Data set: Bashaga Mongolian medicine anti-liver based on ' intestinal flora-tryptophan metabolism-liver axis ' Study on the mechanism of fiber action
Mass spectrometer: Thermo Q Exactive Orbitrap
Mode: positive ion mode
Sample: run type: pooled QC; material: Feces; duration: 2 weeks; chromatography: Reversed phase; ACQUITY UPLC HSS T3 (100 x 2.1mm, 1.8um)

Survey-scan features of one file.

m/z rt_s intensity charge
327.1918 170 5.3e5 -
183.1020 170 5.0e5 -
357.2136 170 4.5e5 -
191.0706 170 3.9e5 -
264.1596 170 3.4e5 -
277.1550 170 3.0e5 -
297.1813 172 2.0e6 -
319.1657 172 1.9e6 -
146.0604 172 1.9e6 -
230.0485 172 1.5e6 -
324.2173 172 1.3e6 -
198.1129 172 1.2e6 -
305.1710 172 1.2e6 -
328.2235 172 9.4e5 -
245.1612 172 9.2e5 -
313.1397 172 8.7e5 -
319.1516 172 7.8e5 -
381.2279 172 7.1e5 -
150.0554 172 6.4e5 -
305.1499 172 5.3e5 -
288.1809 172 5.0e5 -
324.1558 172 4.4e5 -
251.1029 172 4.2e5 -
383.1817 172 4.0e5 -
351.1919 172 3.6e5 -
132.0811 172 3.1e5 -
222.1492 172 3.0e5 -
454.2334 172 2.0e5 -
197.1289 176 2.2e6 -
234.1242 176 2.1e6 -
256.1911 176 1.6e6 -
335.1607 176 1.0e6 -
249.1237 176 8.3e5 -
115.0759 176 6.4e5 -
220.1547 178 1.6e6 -
223.1082 178 1.5e6 -
495.2974 178 1.5e6 -
171.9932 178 1.5e6 -
249.1601 178 1.4e6 -
110.5223 178 1.3e6 -
288.1922 178 9.5e5 -
393.1526 178 8.9e5 -
172.9567 178 6.9e5 -
273.1813 178 6.2e5 -
321.1450 178 6.1e5 -
195.9938 178 6.0e5 -
178.9910 178 5.9e5 -
134.0968 178 5.6e5 -
199.9757 178 5.2e5 -
318.2027 178 3.8e5 -
259.1445 178 3.8e5 -
183.9890 178 3.4e5 -
280.0823 178 3.0e5 -
394.2339 178 3.0e5 -
191.1183 178 2.6e5 -
111.5224 178 2.6e5 -
225.1601 178 2.6e5 -
174.9538 178 2.0e5 -
330.1203 180 2.1e6 -
286.1443 180 2.0e6 -
247.1082 180 1.1e6 -
266.1755 180 7.2e5 -
277.1188 180 4.8e5 -
227.1031 180 4.5e5 -
334.1765 180 4.2e5 -
156.1023 180 3.9e5 -
493.2814 183 2.4e6 -
377.1461 183 1.8e6 -
349.1763 183 1.7e6 -
165.0550 183 1.4e6 -
315.1672 183 1.2e6 -
285.1238 183 1.2e6 -
391.1869 183 1.2e6 -
349.0121 183 1.2e6 -
217.0974 183 1.0e6 -
164.0708 183 9.7e5 -
286.1765 183 9.5e5 -
247.1444 183 8.5e5 -
107.0735 183 7.4e5 -
239.1392 183 7.3e5 -
498.2814 183 6.8e5 -
374.1602 183 6.6e5 -
321.1812 183 6.0e5 -
311.1966 183 5.4e5 -
261.1240 183 5.1e5 -
326.1713 183 5.1e5 -
308.1859 183 5.0e5 -
342.2392 183 4.7e5 -
211.1696 183 4.5e5 -
352.1868 183 4.2e5 -
337.1872 183 3.7e5 -
394.1977 183 3.4e5 -
360.1923 183 3.3e5 -
333.1449 183 3.3e5 -
356.2179 183 3.1e5 -
317.1500 183 2.9e5 -
294.1707 183 2.8e5 -
238.1441 183 2.8e5 -
167.9823 183 1.8e5 -
194.1179 185 2.0e6 -
307.9855 185 2.0e6 -
322.2016 185 2.0e6 -
114.0918 185 2.0e6 -
248.1397 185 1.7e6 -
158.0967 185 1.6e6 -
438.2392 185 1.4e6 -
344.0332 185 1.4e6 -
214.0865 185 1.3e6 -
461.2286 185 1.3e6 -
332.2181 185 1.3e6 -
330.2388 185 1.3e6 -
333.1812 185 1.2e6 -
144.0447 185 1.2e6 -
248.1648 185 1.1e6 -
211.1081 185 1.1e6 -
302.2076 185 1.1e6 -
262.1189 185 9.9e5 -
161.0475 185 9.7e5 -
148.0395 185 9.3e5 -
234.1337 185 8.7e5 -
359.2292 185 8.1e5 -
268.1659 185 8.0e5 -
373.2450 185 8.0e5 -
355.2229 185 8.0e5 -
251.1755 185 7.8e5 -
289.1185 185 7.5e5 -
283.2018 185 7.4e5 -
211.1442 185 7.1e5 -
323.1967 185 6.4e5 -
311.1466 185 6.4e5 -
342.2026 185 6.4e5 -
313.1627 185 6.0e5 -
212.1283 185 6.0e5 -
427.2807 185 5.5e5 -
310.1763 185 5.3e5 -
336.1920 185 5.3e5 -
304.1658 185 5.1e5 -
202.0865 185 4.9e5 -
127.0394 185 4.7e5 -
301.0856 185 4.7e5 -
236.1648 185 4.6e5 -
366.2026 185 4.6e5 -
338.2076 185 4.2e5 -
105.0705 185 4.0e5 -
136.0395 185 3.8e5 -
241.1073 185 3.6e5 -
363.1914 185 3.6e5 -
433.3275 185 3.6e5 -
229.1802 185 3.3e5 -
287.1394 185 3.0e5 -
261.1601 185 2.5e5 -
225.1487 187 1.4e6 -
429.2964 187 1.4e6 -
239.1027 187 1.2e6 -
207.1383 187 1.1e6 -
316.2232 187 9.6e5 -
285.1809 187 8.9e5 -
518.8912 187 8.6e5 -
363.2171 187 7.6e5 -
161.1328 187 6.8e5 -
381.1913 187 6.2e5 -
289.1550 187 5.5e5 -
459.2127 187 5.0e5 -
273.1598 187 4.3e5 -
110.5191 187 2.9e5 -
345.1449 187 2.8e5 -
340.2124 187 2.5e5 -
152.9952 189 1.4e6 -
222.0763 189 1.4e6 -
421.6523 189 8.6e5 -
375.1919 189 7.3e5 -
382.1314 189 6.8e5 -
189.1277 189 3.3e5 -
338.1964 189 2.6e5 -
333.1335 191 1.8e6 -
165.9832 191 1.5e6 -
232.1910 191 1.2e6 -
109.0229 191 1.2e6 -
243.1231 191 1.1e6 -
344.2546 191 9.3e5 -
282.1338 191 8.3e5 -
315.1231 191 8.2e5 -
274.1076 191 7.8e5 -
313.1184 191 7.5e5 -
178.0502 191 6.8e5 -
283.1156 191 6.7e5 -
318.1814 191 5.5e5 -
392.2181 191 4.8e5 -
393.2132 191 4.2e5 -
191.1433 191 4.0e5 -
482.2866 191 3.9e5 -
497.0421 191 3.9e5 -
268.0273 191 2.8e5 -
177.1277 193 2.3e6 -
267.1206 193 1.9e6 -
336.2382 193 1.8e6 -
411.2856 193 1.6e6 -
181.1225 193 1.5e6 -
145.1014 193 1.2e6 -
149.1328 193 9.3e5 -
155.9909 193 5.9e5 -
255.2110 193 5.8e5 -
173.1328 193 5.8e5 -
409.2698 193 5.4e5 -
166.9910 193 5.3e5 -
269.1381 193 4.5e5 -
376.2236 193 3.5e5 -
405.2253 193 3.4e5 -
167.9988 193 3.1e5 -
176.0709 193 2.7e5 -
350.2074 193 2.7e5 -
173.0965 193 2.4e5 -
118.0656 195 2.4e6 -
251.1644 195 1.5e6 1
131.0858 195 1.0e6 -
149.0964 195 8.1e5 -
378.2391 195 7.1e5 -
254.0484 195 5.1e5 -
107.0861 195 3.5e5 -
462.2886 197 1.8e6 -
577.3347 197 1.1e6 -
466.2915 197 9.8e5 -
150.0586 197 9.4e5 -
225.1235 197 9.1e5 -
252.1597 197 9.1e5 -
475.3400 197 8.5e5 -
167.1069 197 7.6e5 -
250.1803 197 7.5e5 -
135.0808 197 4.8e5 -
358.2703 197 4.7e5 -
165.1277 197 4.4e5 -
125.0601 197 3.2e5 -
268.1546 197 2.8e5 -
221.0811 197 2.5e5 -
133.1015 199 2.3e6 -
484.3023 199 2.0e6 1
367.2198 199 1.9e6 -
287.0116 199 1.9e6 -
164.5229 199 1.3e6 -
147.1171 199 1.3e6 -
717.4673 199 1.2e6 -
286.2379 199 1.0e6 -
396.2942 199 9.0e5 -
324.0895 199 8.1e5 -
208.0972 199 7.8e5 -
169.0763 199 7.1e5 -
415.7751 199 7.0e5 -
175.1120 199 6.6e5 -
328.0383 199 6.4e5 -
331.2271 199 6.3e5 -
283.1545 199 6.2e5 -
256.1181 199 5.5e5 -
667.2972 199 5.3e5 -
117.0703 199 5.1e5 -
401.1595 199 4.6e5 -
367.2485 199 4.4e5 -
425.2647 199 4.4e5 -
368.2185 199 4.1e5 -
673.2887 199 3.6e5 -
412.2900 199 3.4e5 -
115.0547 199 3.1e5 -
304.1910 199 2.7e5 -
311.1603 199 2.6e5 -
179.1069 201 2.4e6 -
225.1124 201 2.1e6 -
480.3039 201 1.8e6 -
340.5943 201 1.4e6 -
207.1018 201 1.3e6 -
119.0860 201 1.2e6 -
165.0913 201 9.9e5 -
209.1538 201 9.8e5 -
151.1121 201 9.3e5 -
266.1390 201 8.7e5 -
161.0964 201 8.1e5 -
137.0964 201 8.0e5 -
315.1230 201 7.4e5 -
223.1332 201 7.4e5 -
265.1437 201 6.9e5 -
611.3440 201 6.4e5 -
566.9295 201 6.3e5 -
189.0913 201 6.3e5 -
227.1644 201 6.0e5 -
260.2222 201 5.1e5 -
163.1484 201 4.9e5 -
265.1911 201 4.2e5 -
459.3450 201 4.1e5 -
217.1227 201 3.9e5 -
223.0969 201 3.8e5 -
155.0704 201 3.8e5 -
191.0706 201 3.2e5 -
195.1747 201 2.8e5 -
281.1386 201 2.7e5 -
267.1593 204 2.4e6 -
203.1434 204 2.2e6 -
159.1171 204 1.9e6 -
221.1539 204 1.6e6 -
394.2801 204 1.0e6 -
231.1382 204 8.4e5 -
177.1640 204 8.3e5 -
379.3062 204 7.6e5 -
470.2653 204 5.8e5 -
267.0431 204 4.2e5 -
290.1753 204 4.2e5 -
293.1862 204 3.6e5 -
489.3071 204 3.5e5 -
285.1699 204 3.3e5 -
375.2646 204 2.3e5 -
349.2377 206 1.9e6 1
450.2966 206 1.8e6 -
233.1287 206 1.6e6 -
651.3023 206 1.3e6 1
205.1591 206 1.0e6 -
237.1488 206 1.0e6 -
390.2854 206 9.6e5 -
255.1593 206 8.0e5 -
303.1706 206 7.8e5 -
187.1484 206 7.7e5 -
158.1906 206 7.4e5 -
341.1024 206 6.5e5 -
446.2949 206 6.0e5 -
161.1328 206 4.8e5 -
193.0499 206 4.5e5 -
330.2642 206 4.5e5 -
129.0703 206 2.3e5 -
331.1181 208 1.4e6 -
234.2067 208 1.3e6 -
219.0655 208 1.0e6 -
365.1960 208 1.0e6 -
253.1437 208 9.7e5 -
241.1801 208 9.4e5 -
235.1331 208 8.9e5 -
174.1855 208 8.7e5 -
346.2591 208 8.6e5 -
532.2690 208 7.0e5 -
175.0757 208 6.8e5 -
435.2864 208 6.1e5 -
175.1484 208 5.7e5 -
496.3043 208 5.7e5 -
285.1125 208 5.2e5 -
345.2277 208 4.3e5 -
271.1543 208 4.3e5 -
305.1753 208 3.9e5 -
299.1852 208 3.7e5 -
109.1017 208 3.5e5 -
214.2168 208 3.1e5 -
193.1591 208 3.1e5 -
226.1077 210 1.4e6 -
313.2376 210 1.1e6 -
349.2587 210 8.5e5 -
150.0917 210 8.4e5 -
207.0655 210 8.0e5 -
326.2692 210 6.8e5 -
317.2114 210 6.0e5 -
133.0651 210 4.8e5 -
153.0913 210 3.3e5 -
195.1019 210 3.2e5 -
123.1172 210 2.8e5 -
591.3183 212 2.1e6 1
445.2339 212 1.9e6 -
426.0640 212 1.7e6 -
197.0812 212 1.6e6 -
385.0374 212 1.6e6 -
229.1438 212 1.3e6 -
134.0604 212 1.1e6 -
439.3173 212 1.1e6 -
383.2048 212 1.1e6 -
331.2482 212 1.1e6 -
371.2415 212 1.0e6 -
416.3375 212 1.0e6 -
415.3181 212 9.8e5 -
307.1906 212 9.7e5 -
149.0600 212 9.2e5 -
325.2011 212 9.2e5 -
241.1437 212 8.8e5 -
413.2516 212 8.4e5 -
385.2208 212 8.1e5 -
345.2429 212 7.9e5 -
327.2321 212 7.9e5 -
281.1751 212 7.7e5 -
289.1801 212 7.3e5 -
168.1022 212 7.3e5 -
335.1857 212 6.7e5 -
297.1691 212 6.2e5 -
288.2172 212 6.0e5 -
371.1494 212 5.9e5 -
389.1601 212 5.7e5 -
399.2724 212 5.6e5 -
273.1686 212 5.5e5 -
432.2969 212 5.5e5 -
355.2482 212 5.0e5 -
374.2904 212 4.5e5 -
428.3011 212 4.3e5 -
407.2056 212 3.6e5 -
296.2305 212 3.5e5 -
415.2679 212 3.5e5 -
371.1133 212 3.5e5 -
347.1856 212 3.3e5 -
343.2115 212 3.3e5 -
155.1069 212 3.1e5 -
381.1902 212 2.8e5 -
